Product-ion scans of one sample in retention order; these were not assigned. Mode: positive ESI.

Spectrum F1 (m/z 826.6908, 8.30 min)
```text
815.702 / 100%
184.073 / 28%
778.607 / 27%
654.613 / 9%
816.703 / 3%
436.340 / 2%
797.144 / 2%
632.635 / 2%
767.566 / 2%
797.675 / 1%
767.482 / 1%
768.573 / 1%
```

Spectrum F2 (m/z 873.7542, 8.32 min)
```text
815.700 / 100%
873.750 / 26%
184.073 / 15%
786.600 / 5%
```

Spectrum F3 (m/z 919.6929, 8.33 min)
```text
919.689 / 100%
837.683 / 69%
778.609 / 16%
654.614 / 5%
184.073 / 2%
884.712 / 1%
834.696 / 1%
888.647 / 1%
838.676 / 1%
818.732 / 1%
834.658 / 1%
```

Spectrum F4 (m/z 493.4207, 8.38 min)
```text
102.128 / 100%
103.132 / 27%
476.303 / 4%
60.082 / 3%
420.233 / 2%
307.109 / 2%
433.069 / 1%
103.088 / 1%
364.177 / 1%
```

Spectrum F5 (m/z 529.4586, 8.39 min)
```text
529.460 / 100%
259.168 / 22%
221.117 / 19%
165.055 / 15%
473.401 / 11%
147.044 / 9%
203.106 / 8%
277.176 / 6%
446.210 / 1%
235.175 / 1%
469.316 / 1%
59.063 / 1%
102.131 / 1%
512.487 / 1%
88.114 / 1%
139.116 / 1%
344.178 / 1%
188.088 / 1%
```

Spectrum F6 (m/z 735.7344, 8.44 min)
```text
735.735 / 100%
88.113 / 31%
630.617 / 19%
648.630 / 6%
264.270 / 3%
612.608 / 2%
184.075 / 1%
733.403 / 1%
282.279 / 1%
```

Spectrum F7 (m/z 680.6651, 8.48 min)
```text
663.454 / 100%
680.663 / 62%
607.391 / 26%
551.328 / 16%
495.266 / 15%
383.314 / 7%
407.313 / 6%
59.063 / 5%
439.211 / 4%
662.653 / 4%
575.502 / 4%
603.532 / 3%
381.298 / 3%
379.285 / 3%
645.659 / 2%
645.569 / 2%
620.517 / 2%
604.594 / 2%
```

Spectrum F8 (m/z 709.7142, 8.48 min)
```text
709.715 / 100%
88.113 / 23%
604.614 / 9%
604.591 / 6%
622.614 / 4%
692.456 / 4%
89.116 / 3%
664.477 / 3%
552.342 / 2%
59.064 / 2%
496.280 / 2%
646.606 / 2%
282.286 / 2%
264.274 / 1%
607.404 / 1%
440.203 / 1%
236.240 / 1%
```

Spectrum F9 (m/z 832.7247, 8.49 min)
```text
832.724 / 100%
184.074 / 12%
773.512 / 6%
649.518 / 4%
185.075 / 4%
797.662 / 4%
186.079 / 3%
815.672 / 1%
575.515 / 1%
599.507 / 1%
789.598 / 1%
```

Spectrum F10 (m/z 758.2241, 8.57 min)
```text
758.219 / 100%
281.051 / 18%
503.106 / 15%
429.088 / 10%
341.017 / 8%
415.036 / 6%
355.070 / 6%
221.084 / 4%
147.065 / 2%
207.032 / 2%
326.965 / 2%
184.072 / 2%
295.103 / 1%
266.999 / 1%
741.192 / 1%
```

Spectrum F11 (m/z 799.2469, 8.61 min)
```text
799.244 / 100%
391.285 / 18%
392.288 / 17%
59.063 / 8%
149.023 / 6%
184.072 / 4%
167.032 / 3%
279.156 / 3%
150.029 / 2%
739.594 / 2%
659.618 / 2%
780.539 / 1%
659.589 / 1%
280.167 / 1%
760.607 / 1%
262.156 / 1%
409.300 / 1%
408.305 / 1%
```

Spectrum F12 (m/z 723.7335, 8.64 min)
```text
723.734 / 100%
88.113 / 32%
618.618 / 18%
636.628 / 7%
370.357 / 5%
369.351 / 4%
264.269 / 3%
600.604 / 1%
663.457 / 1%
706.504 / 1%
688.575 / 1%
721.408 / 1%
607.390 / 1%
```

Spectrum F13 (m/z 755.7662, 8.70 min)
```text
755.760 / 100%
88.114 / 28%
668.656 / 15%
552.498 / 11%
695.580 / 8%
738.566 / 8%
454.357 / 7%
611.897 / 7%
482.389 / 6%
650.654 / 6%
753.239 / 5%
737.563 / 5%
184.072 / 5%
453.359 / 4%
452.525 / 4%
670.670 / 4%
452.499 / 4%
725.578 / 3%
```

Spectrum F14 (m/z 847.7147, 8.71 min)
```text
847.707 / 100%
760.590 / 24%
184.074 / 5%
59.062 / 2%
812.706 / 2%
787.647 / 1%
787.669 / 1%
789.655 / 1%
574.484 / 1%
805.664 / 1%
548.405 / 1%
704.648 / 1%
591.480 / 1%
830.666 / 1%
743.467 / 1%
88.117 / 1%
830.711 / 1%
550.469 / 1%
```

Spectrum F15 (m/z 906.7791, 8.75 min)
```text
906.770 / 100%
871.734 / 19%
615.496 / 12%
577.517 / 11%
589.481 / 11%
889.744 / 8%
747.613 / 7%
607.496 / 4%
633.508 / 4%
853.728 / 3%
575.500 / 3%
591.499 / 3%
609.507 / 3%
491.371 / 2%
603.534 / 1%
277.217 / 1%
601.518 / 1%
605.476 / 1%
```

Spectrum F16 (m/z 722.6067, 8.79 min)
```text
705.501 / 100%
369.351 / 70%
722.615 / 66%
579.354 / 9%
705.580 / 8%
337.237 / 7%
635.542 / 6%
319.227 / 4%
370.359 / 4%
581.542 / 3%
102.128 / 3%
453.219 / 3%
687.571 / 3%
371.358 / 3%
301.215 / 2%
243.214 / 2%
161.129 / 1%
88.112 / 1%
```

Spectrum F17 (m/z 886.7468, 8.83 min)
```text
886.738 / 100%
851.711 / 93%
595.473 / 10%
575.501 / 9%
571.472 / 6%
573.490 / 5%
589.482 / 4%
869.712 / 3%
833.699 / 3%
599.500 / 3%
259.205 / 2%
601.516 / 2%
569.459 / 2%
597.489 / 2%
868.732 / 1%
587.465 / 1%
613.485 / 1%
315.228 / 1%
```

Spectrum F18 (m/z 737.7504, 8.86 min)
```text
737.746 / 100%
88.114 / 50%
632.633 / 34%
650.643 / 14%
264.268 / 6%
614.622 / 2%
282.279 / 1%
602.625 / 1%
702.578 / 1%
735.413 / 1%
```

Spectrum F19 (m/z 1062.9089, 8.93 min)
```text
672.624 / 100%
1062.896 / 72%
413.263 / 13%
1045.817 / 3%
1045.857 / 2%
308.292 / 1%
750.611 / 1%
```

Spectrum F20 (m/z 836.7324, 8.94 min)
```text
836.725 / 100%
801.696 / 76%
575.504 / 23%
545.456 / 21%
577.518 / 17%
523.473 / 15%
549.489 / 14%
777.598 / 13%
573.494 / 13%
184.072 / 12%
551.504 / 10%
783.682 / 9%
563.468 / 8%
819.708 / 6%
537.454 / 6%
653.595 / 4%
521.450 / 4%
547.470 / 4%
```

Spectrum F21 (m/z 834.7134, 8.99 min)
```text
834.713 / 100%
577.518 / 29%
817.691 / 22%
799.680 / 19%
184.073 / 18%
561.453 / 13%
589.478 / 12%
355.069 / 11%
537.450 / 9%
357.067 / 8%
575.506 / 7%
523.471 / 7%
356.070 / 6%
547.466 / 6%
281.052 / 5%
535.431 / 5%
563.469 / 4%
549.486 / 4%
```

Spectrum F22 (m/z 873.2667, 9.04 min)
```text
873.260 / 100%
184.071 / 7%
786.599 / 5%
59.062 / 4%
855.712 / 3%
599.456 / 1%
575.468 / 1%
814.505 / 1%
```

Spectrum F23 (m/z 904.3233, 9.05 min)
```text
904.322 / 100%
893.722 / 66%
869.731 / 51%
88.113 / 31%
631.483 / 31%
606.478 / 30%
577.511 / 22%
601.524 / 17%
844.558 / 16%
587.483 / 16%
627.526 / 14%
886.556 / 11%
868.740 / 11%
844.580 / 11%
575.503 / 9%
551.508 / 9%
817.696 / 8%
787.623 / 8%
```

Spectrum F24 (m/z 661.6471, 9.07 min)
```text
626.611 / 100%
661.650 / 17%
346.336 / 7%
360.351 / 7%
644.531 / 1%
```

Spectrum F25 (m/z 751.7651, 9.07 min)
```text
751.766 / 100%
88.113 / 29%
646.651 / 16%
664.660 / 7%
264.268 / 2%
628.638 / 2%
652.659 / 1%
89.118 / 1%
616.633 / 1%
```

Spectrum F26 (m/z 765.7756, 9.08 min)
```text
765.777 / 100%
102.128 / 55%
680.617 / 41%
648.654 / 16%
580.536 / 12%
646.648 / 10%
666.670 / 7%
664.664 / 6%
647.647 / 6%
88.114 / 3%
264.269 / 3%
703.607 / 3%
748.688 / 3%
665.643 / 2%
184.073 / 2%
683.631 / 2%
413.264 / 2%
265.269 / 2%
```

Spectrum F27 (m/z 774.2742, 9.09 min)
```text
774.272 / 100%
184.072 / 12%
221.083 / 11%
371.119 / 6%
757.243 / 6%
295.102 / 6%
369.122 / 6%
689.571 / 5%
281.053 / 5%
223.082 / 4%
222.088 / 4%
297.099 / 4%
370.124 / 4%
477.392 / 3%
310.316 / 2%
613.886 / 2%
207.030 / 2%
613.906 / 2%
```

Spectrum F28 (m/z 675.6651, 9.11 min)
```text
640.628 / 100%
360.352 / 24%
675.666 / 12%
658.638 / 3%
```

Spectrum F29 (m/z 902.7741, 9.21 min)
```text
867.735 / 100%
885.719 / 60%
603.463 / 30%
589.516 / 15%
597.487 / 13%
629.470 / 12%
815.689 / 10%
291.198 / 9%
577.523 / 8%
602.496 / 8%
629.493 / 7%
891.704 / 7%
591.528 / 6%
575.502 / 6%
587.501 / 6%
563.502 / 6%
601.500 / 5%
601.449 / 5%
```

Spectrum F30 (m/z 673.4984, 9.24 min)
```text
638.616 / 100%
358.340 / 11%
370.359 / 6%
369.353 / 6%
371.358 / 3%
640.641 / 2%
638.672 / 2%
283.223 / 2%
656.641 / 1%
```

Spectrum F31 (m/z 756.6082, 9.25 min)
```text
756.608 / 100%
696.586 / 34%
337.241 / 18%
397.292 / 2%
636.533 / 1%
416.310 / 1%
100.113 / 1%
184.075 / 1%
652.547 / 1%
360.355 / 1%
```

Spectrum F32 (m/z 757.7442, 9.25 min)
```text
757.744 / 100%
697.588 / 26%
100.113 / 23%
337.241 / 8%
338.245 / 7%
696.580 / 1%
83.087 / 1%
416.309 / 1%
696.603 / 1%
398.290 / 1%
184.072 / 1%
417.314 / 1%
483.360 / 1%
355.249 / 1%
397.286 / 1%
```

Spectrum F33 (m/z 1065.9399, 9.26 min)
```text
391.284 / 100%
640.626 / 61%
1065.944 / 47%
675.665 / 29%
917.723 / 10%
408.306 / 9%
149.023 / 8%
658.628 / 7%
980.775 / 6%
279.156 / 6%
895.722 / 5%
917.691 / 5%
261.147 / 4%
669.627 / 4%
167.032 / 4%
1048.875 / 3%
1005.825 / 3%
310.306 / 3%
```

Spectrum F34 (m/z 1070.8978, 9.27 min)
```text
1070.886 / 100%
680.621 / 82%
413.266 / 72%
663.444 / 2%
414.262 / 1%
301.145 / 1%
1035.812 / 1%
679.620 / 1%
663.466 / 1%
184.074 / 1%
```

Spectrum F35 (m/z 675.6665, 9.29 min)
```text
640.628 / 100%
360.353 / 17%
675.666 / 10%
658.640 / 3%
```

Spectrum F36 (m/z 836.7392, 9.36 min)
```text
836.729 / 100%
563.466 / 25%
591.497 / 21%
523.470 / 21%
819.702 / 11%
551.503 / 5%
184.073 / 4%
549.485 / 4%
577.513 / 3%
801.697 / 3%
545.450 / 2%
603.541 / 2%
573.486 / 2%
693.570 / 2%
579.534 / 2%
777.590 / 2%
801.667 / 2%
575.501 / 2%
```

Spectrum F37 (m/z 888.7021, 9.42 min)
```text
871.738 / 100%
575.503 / 80%
615.497 / 76%
591.498 / 56%
589.482 / 50%
577.518 / 31%
853.726 / 29%
573.487 / 14%
617.512 / 14%
601.518 / 8%
597.485 / 8%
277.216 / 6%
569.454 / 5%
279.231 / 4%
599.500 / 4%
771.648 / 4%
593.513 / 3%
587.469 / 3%
```

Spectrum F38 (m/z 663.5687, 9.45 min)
```text
663.565 / 100%
369.352 / 54%
295.226 / 17%
607.388 / 15%
495.267 / 11%
551.329 / 11%
277.214 / 7%
576.410 / 6%
562.401 / 6%
439.201 / 3%
407.329 / 3%
247.241 / 2%
102.128 / 2%
147.116 / 2%
161.133 / 2%
193.197 / 1%
243.205 / 1%
285.254 / 1%
```

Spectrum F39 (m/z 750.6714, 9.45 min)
```text
750.668 / 100%
88.113 / 26%
453.392 / 4%
451.381 / 3%
493.423 / 3%
603.532 / 2%
563.501 / 2%
477.389 / 2%
549.483 / 2%
449.359 / 2%
491.411 / 2%
575.492 / 1%
715.580 / 1%
561.485 / 1%
697.587 / 1%
479.410 / 1%
535.472 / 1%
715.616 / 1%
```

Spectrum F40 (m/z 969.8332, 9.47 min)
```text
969.832 / 100%
184.073 / 16%
934.793 / 3%
685.565 / 3%
667.468 / 1%
952.791 / 1%
```

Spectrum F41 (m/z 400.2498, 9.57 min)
```text
88.113 / 100%
400.249 / 36%
339.966 / 10%
271.149 / 9%
338.967 / 3%
295.929 / 3%
102.129 / 2%
383.231 / 2%
199.074 / 2%
383.196 / 1%
74.099 / 1%
```

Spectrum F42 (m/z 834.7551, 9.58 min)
```text
575.503 / 100%
88.113 / 86%
577.515 / 54%
184.073 / 48%
603.529 / 46%
549.483 / 25%
817.704 / 14%
775.530 / 10%
605.540 / 8%
651.515 / 8%
607.565 / 6%
561.450 / 6%
481.391 / 5%
775.509 / 5%
817.667 / 4%
816.678 / 4%
551.504 / 4%
832.095 / 3%
```

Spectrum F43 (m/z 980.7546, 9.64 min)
```text
963.726 / 100%
980.761 / 64%
655.493 / 12%
291.231 / 8%
895.733 / 6%
898.695 / 5%
922.712 / 3%
429.088 / 2%
281.053 / 2%
503.108 / 2%
922.667 / 2%
347.261 / 2%
647.500 / 2%
895.671 / 2%
963.263 / 1%
341.019 / 1%
945.761 / 1%
945.722 / 1%
```

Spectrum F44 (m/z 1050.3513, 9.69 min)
```text
1050.340 / 100%
965.693 / 41%
88.114 / 32%
936.555 / 16%
1006.552 / 13%
937.547 / 12%
184.079 / 12%
821.664 / 11%
997.577 / 10%
990.760 / 10%
647.496 / 8%
997.633 / 8%
947.693 / 7%
100.114 / 6%
102.134 / 5%
990.644 / 5%
996.635 / 3%
```

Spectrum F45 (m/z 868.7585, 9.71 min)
```text
571.471 / 100%
851.711 / 87%
573.485 / 66%
597.487 / 61%
549.478 / 27%
599.503 / 26%
548.473 / 24%
522.458 / 12%
547.470 / 12%
569.455 / 12%
523.461 / 11%
833.697 / 11%
601.521 / 10%
623.495 / 9%
575.500 / 9%
579.534 / 8%
595.474 / 7%
570.458 / 7%
```

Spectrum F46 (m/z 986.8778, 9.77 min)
```text
88.114 / 100%
873.683 / 38%
969.784 / 27%
951.838 / 24%
901.708 / 20%
969.719 / 20%
59.063 / 15%
671.586 / 15%
926.748 / 10%
969.866 / 8%
```

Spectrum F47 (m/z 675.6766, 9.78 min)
```text
658.647 / 100%
640.627 / 39%
338.343 / 35%
675.669 / 25%
321.317 / 6%
360.356 / 4%
267.123 / 3%
303.304 / 2%
226.221 / 1%
```

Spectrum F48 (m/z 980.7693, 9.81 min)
```text
980.772 / 100%
963.727 / 26%
635.500 / 13%
898.701 / 9%
655.488 / 3%
647.502 / 3%
102.130 / 2%
291.232 / 2%
695.496 / 1%
945.798 / 1%
659.529 / 1%
945.769 / 1%
927.657 / 1%
103.134 / 1%
927.772 / 1%
```

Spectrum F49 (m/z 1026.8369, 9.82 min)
```text
1026.843 / 100%
429.374 / 6%
660.448 / 3%
88.113 / 2%
941.702 / 2%
100.113 / 2%
899.701 / 1%
662.463 / 1%
102.128 / 1%
184.071 / 1%
659.445 / 1%
659.470 / 1%
908.742 / 1%
798.666 / 1%
696.492 / 1%
430.381 / 1%
1008.908 / 1%
991.855 / 1%
```

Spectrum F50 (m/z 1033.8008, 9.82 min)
```text
1033.801 / 100%
948.716 / 20%
973.732 / 18%
938.567 / 14%
973.681 / 14%
975.731 / 13%
948.684 / 10%
1000.800 / 8%
899.720 / 7%
978.694 / 5%
875.701 / 4%
59.063 / 3%
989.741 / 3%
975.691 / 3%
998.659 / 3%
968.587 / 3%
951.739 / 3%
951.770 / 3%
```

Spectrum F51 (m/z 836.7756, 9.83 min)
```text
551.504 / 100%
88.113 / 86%
184.073 / 46%
577.526 / 41%
819.703 / 25%
549.477 / 25%
579.520 / 18%
563.464 / 17%
577.501 / 14%
777.539 / 13%
579.538 / 12%
777.602 / 11%
537.453 / 10%
554.422 / 9%
580.429 / 9%
523.478 / 9%
605.542 / 8%
653.618 / 8%
```

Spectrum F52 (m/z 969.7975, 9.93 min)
```text
624.506 / 100%
623.503 / 46%
952.745 / 18%
696.506 / 14%
650.519 / 6%
313.275 / 4%
695.503 / 4%
311.238 / 4%
649.516 / 3%
293.225 / 3%
312.240 / 2%
```

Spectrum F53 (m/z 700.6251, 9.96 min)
```text
683.597 / 100%
700.630 / 50%
413.308 / 30%
143.016 / 14%
161.028 / 3%
431.314 / 3%
115.023 / 1%
369.346 / 1%
89.004 / 1%
602.516 / 1%
55.021 / 1%
```

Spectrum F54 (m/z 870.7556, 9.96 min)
```text
870.749 / 100%
573.484 / 96%
599.499 / 79%
853.723 / 78%
575.500 / 39%
571.470 / 31%
597.486 / 24%
601.514 / 14%
835.715 / 11%
263.237 / 7%
261.221 / 5%
867.967 / 4%
337.274 / 4%
311.257 / 4%
525.469 / 3%
237.222 / 2%
245.227 / 2%
319.263 / 2%
```

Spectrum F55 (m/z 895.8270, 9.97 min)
```text
576.503 / 100%
622.489 / 91%
575.501 / 65%
878.727 / 62%
598.489 / 37%
621.485 / 24%
550.490 / 20%
597.485 / 20%
574.490 / 16%
285.221 / 12%
313.274 / 12%
549.486 / 10%
337.274 / 9%
573.486 / 9%
267.211 / 9%
624.505 / 8%
201.164 / 7%
286.225 / 7%
```

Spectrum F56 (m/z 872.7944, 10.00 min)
```text
855.732 / 100%
575.495 / 89%
574.490 / 72%
599.494 / 68%
577.509 / 64%
576.505 / 63%
598.490 / 54%
573.484 / 35%
601.509 / 27%
600.505 / 21%
837.720 / 15%
597.486 / 15%
572.475 / 12%
261.221 / 5%
603.525 / 5%
262.224 / 5%
869.971 / 4%
602.522 / 4%
```

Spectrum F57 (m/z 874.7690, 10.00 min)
```text
874.764 / 100%
857.736 / 16%
577.505 / 10%
576.497 / 10%
575.495 / 7%
601.503 / 6%
600.495 / 6%
578.510 / 5%
579.517 / 4%
599.494 / 3%
574.490 / 3%
602.514 / 2%
603.517 / 2%
598.498 / 1%
839.727 / 1%
573.481 / 1%
787.611 / 1%
```

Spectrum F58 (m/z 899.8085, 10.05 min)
```text
882.754 / 100%
601.510 / 94%
602.516 / 92%
600.505 / 78%
599.497 / 47%
603.526 / 35%
604.528 / 25%
598.492 / 17%
864.744 / 8%
597.487 / 4%
577.512 / 4%
881.752 / 4%
578.513 / 4%
896.901 / 3%
576.506 / 3%
263.234 / 3%
```

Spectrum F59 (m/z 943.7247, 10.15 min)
```text
88.114 / 100%
89.117 / 11%
```

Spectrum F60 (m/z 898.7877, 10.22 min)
```text
601.514 / 100%
881.753 / 93%
599.499 / 85%
898.780 / 85%
603.527 / 31%
863.745 / 15%
263.237 / 10%
339.289 / 9%
625.516 / 8%
575.502 / 8%
895.916 / 6%
261.221 / 5%
337.273 / 5%
265.252 / 4%
245.226 / 4%
627.533 / 3%
319.263 / 3%
552.506 / 3%
```

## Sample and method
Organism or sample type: Rattus norvegicus
Treatment: untrained control
Strain: low capacity runner (LCR)
Time: 14 week of age
Material: plasma
Sex: Male
Method: RP LC-QTOF
Title: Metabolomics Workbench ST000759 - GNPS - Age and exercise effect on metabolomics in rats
